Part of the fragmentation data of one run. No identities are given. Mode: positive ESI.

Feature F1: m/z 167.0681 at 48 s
97.988 | 85; 102.968 | 150; 116.000 | 130; 116.017 | 220; 120.074 | 110; 120.982 | 110; 136.031 | 185; 138.994 | 105; 148.979 | 90; 151.072 | 75; 155.041 | 165; 159.039 | 110; 167.068 | 999

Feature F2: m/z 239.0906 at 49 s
163.076 | 168; 164.081 | 174; 174.941 | 129; 193.036 | 103; 195.017 | 148; 197.069 | 161; 201.005 | 168; 205.038 | 129; 210.081 | 103; 220.078 | 148; 221.107 | 168; 221.149 | 122; 230.147 | 103; 230.984 | 155; 239.093 | 999

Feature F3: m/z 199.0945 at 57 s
93.073 | 104; 99.041 | 148; 109.076 | 114; 111.084 | 119; 123.042 | 94; 135.063 | 173; 139.076 | 232; 139.116 | 104; 141.091 | 134; 152.079 | 119; 153.088 | 173; 155.068 | 143; 169.069 | 168; 172.068 | 129; 173.101 | 143; 174.977 | 114; 180.055 | 134; 181.048 | 119; 181.086 | 109; 182.089 | 109; 183.101 | 129; 183.144 | 139; 199.093 | 999

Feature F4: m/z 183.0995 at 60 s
90.924 | 299; 95.083 | 190; 107.055 | 204; 107.084 | 175; 125.067 | 226; 131.971 | 292; 139.073 | 262; 141.956 | 241; 147.081 | 153; 155.071 | 168; 155.100 | 197; 156.138 | 102; 159.968 | 649; 165.048 | 284; 165.084 | 160; 183.097 | 999

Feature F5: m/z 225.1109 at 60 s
123.082 | 104; 139.074 | 137; 155.065 | 118; 159.974 | 130; 165.084 | 92; 175.030 | 81; 177.980 | 96; 179.076 | 89; 180.077 | 92; 182.967 | 104; 184.056 | 67; 184.982 | 55; 185.085 | 96; 189.045 | 74; 189.078 | 67; 191.101 | 52; 195.133 | 78; 197.069 | 74; 197.147 | 74; 201.076 | 122; 202.998 | 74; 206.079 | 237; 206.119 | 89; 207.032 | 100; 208.134 | 104; 209.075 | 92; 209.117 | 92; 225.108 | 999

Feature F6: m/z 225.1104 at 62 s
99.041 | 197; 135.117 | 197; 141.089 | 157; 161.132 | 118; 164.075 | 236; 165.095 | 197; 179.066 | 228; 205.069 | 212; 206.085 | 197; 207.141 | 157; 209.037 | 118; 209.155 | 181; 225.113 | 999

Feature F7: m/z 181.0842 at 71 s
97.966 | 175; 123.049 | 149; 124.043 | 175; 153.088 | 315; 154.989 | 245; 159.969 | 938; 163.093 | 166; 163.936 | 158; 164.068 | 228; 165.094 | 245; 181.082 | 999

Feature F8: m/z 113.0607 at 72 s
85.064 | 193; 95.045 | 161; 95.945 | 52; 113.061 | 999

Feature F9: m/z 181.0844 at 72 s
95.976 | 119; 98.051 | 119; 105.042 | 199; 123.045 | 199; 139.076 | 126; 141.956 | 205; 144.112 | 185; 159.924 | 185; 159.971 | 238; 163.936 | 132; 165.090 | 364; 176.972 | 159; 181.082 | 999

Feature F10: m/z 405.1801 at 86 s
181.057 | 214; 183.102 | 269; 184.100 | 165; 199.067 | 165; 217.072 | 496; 223.090 | 186; 227.051 | 145; 228.091 | 186; 235.085 | 172; 243.048 | 179; 245.071 | 999; 246.080 | 138; 260.877 | 207; 261.060 | 193; 263.083 | 627; 264.045 | 158; 291.155 | 110; 292.169 | 145; 305.136 | 207; 313.122 | 241; 328.975 | 152; 341.151 | 152; 350.151 | 207; 359.182 | 344; 360.177 | 172; 385.172 | 227; 389.220 | 117; 402.909 | 158

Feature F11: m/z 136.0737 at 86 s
135.080 | 81; 135.863 | 85; 136.073 | 999

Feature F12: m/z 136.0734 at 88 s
136.074 | 999; 136.226 | 56

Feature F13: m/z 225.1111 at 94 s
97.968 | 174; 99.045 | 165; 115.080 | 147; 132.986 | 266; 133.101 | 165; 135.972 | 302; 141.959 | 220; 143.104 | 192; 151.072 | 275; 159.967 | 174; 168.077 | 367; 173.130 | 321; 178.086 | 257; 186.002 | 321; 207.136 | 238; 208.022 | 156; 209.064 | 229; 225.109 | 999

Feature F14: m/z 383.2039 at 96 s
115.076 | 254; 153.093 | 221; 179.071 | 254; 181.070 | 180; 183.100 | 540; 184.073 | 156; 185.039 | 205; 216.034 | 319; 223.088 | 229; 225.078 | 295; 225.111 | 999; 226.113 | 205; 227.123 | 237; 234.018 | 279; 237.120 | 213; 243.103 | 188; 253.011 | 213; 268.099 | 164; 269.101 | 197; 270.085 | 205; 272.092 | 279; 288.917 | 213; 313.193 | 164; 336.385 | 172; 345.115 | 213; 365.204 | 311; 381.102 | 254; 381.145 | 319

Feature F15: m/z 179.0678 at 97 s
147.053 | 588; 162.998 | 392; 179.069 | 999

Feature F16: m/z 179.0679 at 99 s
123.038 | 672; 131.975 | 465; 133.064 | 482; 134.066 | 413; 135.080 | 482; 137.064 | 172; 143.111 | 482; 149.052 | 500; 157.026 | 482; 159.974 | 207; 179.068 | 999

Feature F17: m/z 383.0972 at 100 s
86.056 | 139; 114.086 | 118; 122.097 | 250; 125.090 | 160; 160.039 | 354; 181.056 | 139; 181.084 | 166; 183.099 | 194; 187.021 | 146; 197.100 | 208; 198.085 | 139; 203.134 | 125; 209.072 | 187; 211.055 | 111; 213.155 | 111; 222.129 | 201; 223.092 | 278; 225.111 | 700; 225.164 | 146; 226.104 | 194; 227.090 | 125; 228.123 | 173; 291.046 | 83; 334.073 | 194; 351.209 | 125; 364.222 | 257; 367.284 | 208; 383.096 | 999

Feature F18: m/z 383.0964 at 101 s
125.050 | 162; 179.066 | 203; 179.138 | 157; 181.081 | 167; 183.099 | 259; 184.089 | 147; 185.047 | 127; 193.158 | 122; 194.056 | 122; 195.058 | 107; 211.098 | 122; 223.092 | 228; 224.099 | 117; 225.111 | 999; 226.071 | 96; 231.047 | 107; 239.037 | 117; 249.155 | 157; 260.037 | 117; 269.133 | 96; 288.098 | 127; 310.765 | 107; 317.074 | 122; 318.064 | 101; 331.214 | 96; 337.141 | 112; 345.093 | 107; 383.096 | 801

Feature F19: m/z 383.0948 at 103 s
181.046 | 159; 181.073 | 184; 183.099 | 208; 184.105 | 215; 184.974 | 104; 192.075 | 190; 197.077 | 165; 209.078 | 147; 211.096 | 147; 223.090 | 159; 225.109 | 215; 225.180 | 67; 226.083 | 129; 239.059 | 98; 254.112 | 159; 255.087 | 153; 259.085 | 141; 263.068 | 184; 265.098 | 104; 307.094 | 135; 329.069 | 147; 352.068 | 135; 362.067 | 104; 362.127 | 116; 364.207 | 215; 365.287 | 123; 381.296 | 165; 383.096 | 999

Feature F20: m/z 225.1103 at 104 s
99.047 | 257; 111.046 | 250; 123.043 | 182; 127.076 | 166; 137.045 | 189; 137.099 | 151; 139.109 | 257; 141.970 | 197; 149.096 | 129; 155.090 | 303; 166.110 | 204; 169.088 | 204; 173.130 | 159; 184.993 | 242; 189.097 | 257; 206.028 | 61; 206.792 | 121; 206.961 | 182; 209.161 | 303; 221.030 | 212; 225.110 | 999

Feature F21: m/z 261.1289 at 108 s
86.101 | 172; 119.083 | 146; 122.057 | 191; 181.078 | 108; 182.090 | 204; 189.133 | 267; 194.075 | 191; 207.101 | 76; 207.133 | 153; 224.081 | 165; 224.135 | 95; 225.114 | 172; 233.074 | 146; 237.066 | 165; 253.065 | 140; 261.131 | 999

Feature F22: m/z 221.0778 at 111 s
109.099 | 450; 167.107 | 433; 185.125 | 466; 186.072 | 433; 187.073 | 400; 202.145 | 300; 203.091 | 366; 204.114 | 216; 221.080 | 999

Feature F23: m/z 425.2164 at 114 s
115.120 | 112; 139.038 | 383; 167.062 | 129; 179.116 | 166; 203.085 | 117; 207.070 | 129; 209.072 | 150; 223.059 | 133; 223.094 | 882; 223.842 | 121; 224.101 | 341; 225.075 | 112; 225.110 | 999; 225.179 | 142; 226.112 | 208; 227.117 | 108; 227.141 | 117; 228.125 | 108; 233.975 | 125; 237.116 | 121; 241.145 | 129; 243.131 | 154; 247.050 | 117; 265.065 | 125; 267.120 | 146; 269.140 | 112; 291.083 | 241; 407.064 | 112

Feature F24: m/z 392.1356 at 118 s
97.065 | 126; 139.081 | 155; 151.039 | 867; 152.045 | 121; 153.061 | 161; 166.058 | 166; 173.062 | 293; 175.041 | 161; 179.039 | 144; 189.040 | 121; 192.069 | 166; 193.050 | 195; 193.079 | 362; 199.067 | 161; 223.089 | 270; 225.078 | 126; 225.112 | 241; 231.057 | 138; 267.076 | 132; 277.101 | 138; 285.079 | 155; 299.140 | 155; 303.035 | 155; 303.086 | 999; 304.092 | 190; 305.097 | 144; 313.108 | 138; 347.862 | 178

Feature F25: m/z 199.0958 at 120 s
91.056 | 180; 95.049 | 263; 105.074 | 210; 123.085 | 105; 135.082 | 180; 136.089 | 195; 137.057 | 195; 139.069 | 165; 142.061 | 165; 147.084 | 188; 152.069 | 165; 154.058 | 128; 157.083 | 248; 163.077 | 158; 164.073 | 150; 165.090 | 300; 166.061 | 218; 170.083 | 218; 180.107 | 203; 181.059 | 195; 181.084 | 999; 181.120 | 210; 182.119 | 143; 183.097 | 323; 191.047 | 255; 199.093 | 616

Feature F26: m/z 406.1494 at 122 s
104.063 | 84; 123.042 | 81; 125.094 | 81; 139.038 | 87; 147.043 | 130; 151.040 | 168; 165.057 | 119; 191.060 | 72; 193.050 | 72; 202.101 | 75; 206.031 | 98; 207.064 | 119; 209.804 | 78; 213.108 | 78; 224.102 | 104; 234.063 | 75; 242.015 | 81; 251.095 | 72; 258.098 | 84; 272.092 | 78; 286.094 | 96; 301.172 | 87; 302.996 | 72; 303.085 | 999; 304.088 | 290; 341.183 | 90; 390.202 | 72; 406.145 | 139

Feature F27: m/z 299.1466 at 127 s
95.044 | 230; 99.041 | 182; 109.062 | 162; 116.067 | 155; 127.076 | 162; 133.085 | 209; 139.053 | 196; 141.089 | 230; 179.092 | 257; 183.032 | 196; 188.025 | 196; 217.157 | 162; 219.095 | 169; 220.025 | 230; 225.078 | 209; 243.110 | 182; 251.126 | 203; 254.175 | 175; 265.140 | 162; 276.008 | 162; 280.023 | 189; 281.143 | 223; 283.142 | 189; 283.180 | 317; 284.191 | 223; 290.096 | 162; 291.026 | 175; 299.148 | 999

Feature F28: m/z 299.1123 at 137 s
99.044 | 265; 137.057 | 333; 144.976 | 257; 167.075 | 265; 178.063 | 250; 181.043 | 462; 184.079 | 500; 185.078 | 386; 187.025 | 333; 193.045 | 242; 194.057 | 257; 195.017 | 288; 195.060 | 280; 201.007 | 507; 214.058 | 310; 223.051 | 356; 228.108 | 295; 232.060 | 295; 239.089 | 288; 253.054 | 303; 259.063 | 356; 263.072 | 303; 268.024 | 257; 268.070 | 999; 268.139 | 265; 269.082 | 325; 277.076 | 946; 297.037 | 333

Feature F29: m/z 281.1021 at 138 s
91.048 | 514; 122.064 | 441; 125.057 | 500; 125.088 | 485; 127.035 | 500; 129.070 | 602; 152.977 | 455; 153.053 | 838; 153.078 | 529; 165.987 | 470; 167.070 | 602; 177.001 | 470; 187.083 | 500; 192.083 | 500; 195.064 | 543; 203.066 | 632; 207.106 | 470; 217.060 | 455; 223.134 | 514; 229.127 | 485; 237.031 | 470; 262.991 | 529; 263.087 | 543; 264.094 | 455; 264.991 | 470; 268.069 | 999; 279.077 | 455; 281.105 | 808

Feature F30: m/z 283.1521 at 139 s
93.077 | 232; 108.053 | 200; 121.068 | 240; 121.098 | 400; 143.054 | 192; 155.008 | 312; 155.075 | 192; 167.068 | 216; 168.123 | 296; 169.093 | 256; 177.097 | 280; 185.085 | 264; 207.150 | 264; 209.081 | 192; 210.087 | 312; 219.139 | 248; 227.090 | 248; 237.113 | 272; 247.063 | 200; 247.132 | 256; 249.152 | 216; 253.109 | 208; 265.097 | 200; 265.153 | 264; 267.088 | 200; 267.160 | 296; 281.139 | 352; 283.148 | 999

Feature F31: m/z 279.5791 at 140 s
105.072 | 743; 109.068 | 650; 127.114 | 767; 128.989 | 604; 145.146 | 557; 153.083 | 790; 163.108 | 534; 165.092 | 860; 167.120 | 511; 169.015 | 650; 179.050 | 511; 181.038 | 720; 185.039 | 511; 225.036 | 767; 235.100 | 767; 237.095 | 534; 248.059 | 674; 253.100 | 697; 260.144 | 697; 261.073 | 743; 261.127 | 883; 262.981 | 557; 263.081 | 674; 263.123 | 581; 263.172 | 627; 265.136 | 534; 271.143 | 999; 277.151 | 557

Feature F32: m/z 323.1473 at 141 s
97.065 | 247; 114.091 | 276; 146.028 | 276; 147.079 | 257; 159.008 | 266; 173.154 | 257; 181.089 | 333; 190.082 | 314; 191.069 | 238; 200.111 | 285; 203.038 | 295; 203.063 | 266; 207.093 | 276; 209.113 | 266; 211.067 | 523; 231.054 | 314; 238.136 | 361; 243.094 | 238; 248.091 | 285; 265.101 | 247; 281.137 | 247; 288.176 | 266; 289.039 | 247; 305.137 | 333; 307.146 | 276; 315.064 | 285; 321.151 | 247; 323.145 | 999

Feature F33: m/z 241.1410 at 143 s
101.061 | 132; 109.101 | 233; 124.085 | 157; 131.094 | 172; 137.062 | 137; 137.097 | 152; 139.109 | 157; 141.011 | 188; 143.107 | 177; 149.090 | 152; 151.074 | 147; 161.101 | 213; 165.036 | 127; 172.992 | 127; 179.106 | 177; 184.076 | 132; 187.071 | 188; 205.083 | 147; 211.136 | 127; 223.092 | 233; 223.133 | 284; 224.135 | 147; 224.165 | 152; 225.074 | 132; 225.113 | 142; 225.151 | 284; 234.207 | 147; 241.141 | 999

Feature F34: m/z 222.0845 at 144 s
115.076 | 388; 121.069 | 567; 121.102 | 388; 127.112 | 418; 139.994 | 283; 152.970 | 328; 160.063 | 462; 163.080 | 492; 163.113 | 373; 178.084 | 388; 187.100 | 537; 195.020 | 209; 201.073 | 358; 205.049 | 253; 205.125 | 999; 206.114 | 418; 213.091 | 462; 217.072 | 373; 222.086 | 358

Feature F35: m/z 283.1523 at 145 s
99.048 | 101; 113.057 | 125; 119.083 | 104; 167.105 | 114; 172.100 | 101; 181.118 | 111; 183.056 | 111; 183.083 | 101; 184.105 | 94; 187.120 | 142; 194.092 | 97; 195.070 | 101; 205.089 | 101; 207.133 | 111; 231.145 | 163; 241.009 | 101; 242.012 | 97; 248.066 | 111; 249.152 | 121; 259.029 | 232; 264.029 | 108; 265.142 | 278; 265.227 | 114; 266.151 | 180; 266.182 | 111; 277.037 | 121; 281.133 | 114; 283.150 | 999

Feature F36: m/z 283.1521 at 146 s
99.041 | 64; 120.092 | 73; 123.085 | 59; 149.061 | 57; 163.100 | 68; 184.094 | 79; 185.112 | 68; 191.101 | 57; 194.169 | 97; 196.075 | 95; 211.096 | 99; 232.075 | 90; 236.088 | 66; 237.074 | 59; 241.108 | 68; 247.122 | 79; 247.153 | 70; 251.281 | 59; 255.058 | 62; 259.026 | 106; 265.138 | 152; 266.147 | 84; 267.118 | 59; 267.166 | 66; 275.119 | 57; 277.048 | 75; 281.137 | 81; 283.150 | 999

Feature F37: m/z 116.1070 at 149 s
115.096 | 216; 116.072 | 157; 116.107 | 999

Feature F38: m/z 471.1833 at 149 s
104.068 | 274; 145.048 | 265; 183.045 | 248; 193.086 | 256; 209.090 | 239; 209.115 | 239; 215.127 | 239; 236.090 | 292; 243.047 | 274; 244.076 | 256; 253.068 | 256; 259.081 | 239; 267.155 | 389; 273.097 | 239; 283.133 | 504; 283.154 | 239; 284.140 | 230; 300.108 | 310; 304.179 | 300; 311.134 | 256; 320.965 | 248; 333.130 | 292; 351.142 | 239; 364.674 | 300; 375.126 | 230; 461.165 | 239; 463.859 | 327; 471.179 | 999

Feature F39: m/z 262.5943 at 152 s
105.066 | 177; 109.061 | 166; 142.122 | 135; 155.088 | 156; 158.023 | 151; 163.115 | 203; 173.094 | 135; 175.074 | 265; 179.082 | 161; 181.126 | 151; 183.123 | 234; 184.070 | 146; 186.040 | 166; 189.160 | 166; 191.143 | 239; 195.022 | 146; 197.055 | 156; 199.112 | 161; 206.069 | 203; 209.115 | 166; 209.150 | 161; 211.090 | 156; 217.128 | 151; 227.070 | 161; 236.078 | 187; 245.157 | 146; 251.085 | 999; 260.093 | 281

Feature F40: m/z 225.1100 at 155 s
95.053 | 109; 95.086 | 109; 99.947 | 130; 105.072 | 137; 109.061 | 106; 121.101 | 109; 123.084 | 183; 136.081 | 116; 139.109 | 84; 145.103 | 88; 149.098 | 91; 153.095 | 116; 161.097 | 113; 161.130 | 120; 163.054 | 109; 167.030 | 113; 179.119 | 98; 181.132 | 109; 184.056 | 106; 189.125 | 91; 191.109 | 88; 197.077 | 88; 207.079 | 102; 207.136 | 197; 208.141 | 102; 209.112 | 102; 220.944 | 102; 225.109 | 999

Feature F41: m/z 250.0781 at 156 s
97.028 | 624; 107.050 | 464; 115.041 | 518; 117.090 | 678; 128.986 | 500; 133.047 | 696; 146.097 | 464; 158.100 | 464; 161.056 | 446; 163.051 | 518; 168.091 | 571; 170.078 | 553; 175.076 | 482; 176.035 | 749; 184.052 | 642; 191.120 | 535; 193.054 | 607; 195.016 | 571; 195.066 | 446; 207.141 | 482; 215.129 | 464; 217.139 | 446; 219.103 | 446; 220.101 | 660; 225.044 | 518; 232.102 | 482; 233.092 | 553; 250.079 | 999

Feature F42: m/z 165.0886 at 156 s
84.964 | 428; 103.063 | 400; 105.072 | 970; 107.086 | 913; 121.086 | 628; 143.996 | 514; 146.997 | 628; 153.051 | 999

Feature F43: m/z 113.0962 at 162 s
95.086 | 852; 96.087 | 247; 113.098 | 999

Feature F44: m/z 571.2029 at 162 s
133.044 | 307; 155.116 | 324; 167.066 | 298; 181.050 | 999; 182.055 | 289; 182.063 | 350; 184.065 | 377; 193.122 | 289; 199.060 | 508; 220.113 | 289; 249.155 | 298; 250.102 | 289; 251.121 | 377; 257.136 | 350; 281.130 | 430; 295.117 | 464; 307.076 | 289; 311.138 | 412; 323.181 | 307; 324.055 | 307; 324.142 | 342; 325.094 | 289; 325.164 | 762; 343.104 | 342; 400.178 | 333; 407.163 | 368; 433.682 | 298; 569.306 | 350

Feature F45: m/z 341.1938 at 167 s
93.070 | 244; 111.044 | 227; 124.083 | 292; 125.052 | 227; 125.094 | 244; 129.063 | 219; 149.095 | 235; 155.078 | 219; 159.078 | 219; 162.064 | 260; 163.082 | 268; 165.054 | 219; 181.050 | 999; 182.060 | 235; 183.103 | 479; 184.040 | 227; 201.138 | 252; 207.141 | 325; 242.169 | 276; 243.125 | 235; 255.109 | 244; 277.144 | 227; 285.075 | 244; 289.180 | 268; 297.043 | 252; 307.100 | 252; 323.147 | 235; 341.195 | 536

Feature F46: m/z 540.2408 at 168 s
151.030 | 93; 153.024 | 105; 161.061 | 90; 167.067 | 102; 181.050 | 999; 182.051 | 183; 199.057 | 147; 199.078 | 120; 204.094 | 123; 219.100 | 156; 250.105 | 114; 255.127 | 93; 267.156 | 315; 269.159 | 144; 280.136 | 114; 281.135 | 303; 285.225 | 105; 295.150 | 114; 297.150 | 96; 325.095 | 138; 343.100 | 105; 344.117 | 120; 345.182 | 99; 382.183 | 102; 388.128 | 111; 425.255 | 102; 481.266 | 99; 538.279 | 114

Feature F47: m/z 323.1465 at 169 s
103.035 | 128; 109.063 | 114; 141.063 | 146; 149.105 | 146; 151.074 | 132; 155.048 | 146; 155.085 | 128; 158.088 | 123; 158.968 | 182; 167.069 | 128; 170.999 | 160; 174.970 | 123; 183.102 | 178; 191.104 | 114; 203.112 | 137; 241.040 | 119; 251.054 | 128; 258.115 | 128; 259.040 | 137; 269.176 | 128; 271.176 | 123; 294.140 | 141; 304.149 | 137; 305.145 | 169; 307.197 | 150; 314.170 | 123; 321.128 | 242; 323.147 | 999

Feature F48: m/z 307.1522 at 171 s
81.065 | 109; 88.042 | 109; 107.085 | 105; 111.077 | 87; 113.065 | 81; 114.090 | 102; 117.071 | 109; 151.049 | 81; 153.080 | 87; 159.078 | 99; 163.106 | 93; 165.069 | 81; 180.093 | 99; 181.048 | 90; 202.102 | 84; 221.059 | 99; 246.074 | 112; 249.102 | 102; 265.074 | 96; 267.075 | 109; 271.038 | 136; 273.180 | 115; 280.072 | 87; 290.153 | 99; 291.109 | 87; 291.151 | 102; 305.143 | 81; 307.151 | 999

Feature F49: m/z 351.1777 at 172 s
109.109 | 152; 149.081 | 171; 163.074 | 209; 163.117 | 190; 175.111 | 171; 177.054 | 183; 199.067 | 177; 215.034 | 202; 223.134 | 202; 232.114 | 215; 249.121 | 164; 250.095 | 215; 251.151 | 171; 254.168 | 177; 263.078 | 177; 275.075 | 183; 279.057 | 228; 281.190 | 196; 287.111 | 171; 290.082 | 164; 295.151 | 183; 303.100 | 177; 333.159 | 278; 334.316 | 183; 335.183 | 171; 349.173 | 354; 349.200 | 171; 351.180 | 999

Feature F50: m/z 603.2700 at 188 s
93.077 | 274; 145.050 | 248; 153.090 | 202; 167.071 | 294; 181.054 | 202; 184.078 | 248; 185.086 | 437; 209.158 | 222; 211.092 | 248; 223.095 | 202; 238.979 | 255; 247.138 | 202; 252.169 | 235; 255.089 | 248; 256.088 | 307; 257.088 | 202; 264.064 | 222; 265.104 | 450; 289.174 | 222; 295.158 | 215; 298.207 | 255; 307.152 | 999; 320.121 | 209; 330.110 | 209; 403.132 | 209; 439.700 | 242; 523.164 | 222; 582.669 | 235

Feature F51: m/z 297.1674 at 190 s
109.103 | 98; 135.085 | 114; 141.094 | 88; 152.072 | 88; 153.122 | 114; 156.091 | 85; 161.097 | 82; 168.118 | 82; 171.061 | 85; 181.049 | 88; 182.090 | 91; 183.067 | 78; 187.106 | 88; 191.102 | 85; 193.045 | 75; 203.097 | 104; 218.992 | 98; 235.137 | 111; 237.089 | 75; 238.164 | 75; 239.127 | 91; 259.168 | 75; 262.107 | 85; 279.150 | 98; 279.194 | 88; 282.176 | 85; 295.121 | 85; 297.167 | 999

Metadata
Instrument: maXis
Study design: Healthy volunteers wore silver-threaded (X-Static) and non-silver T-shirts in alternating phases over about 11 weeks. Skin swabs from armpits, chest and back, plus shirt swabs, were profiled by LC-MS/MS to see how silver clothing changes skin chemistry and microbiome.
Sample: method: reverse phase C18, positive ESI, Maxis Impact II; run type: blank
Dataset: Lululemon clothes study
MassIVE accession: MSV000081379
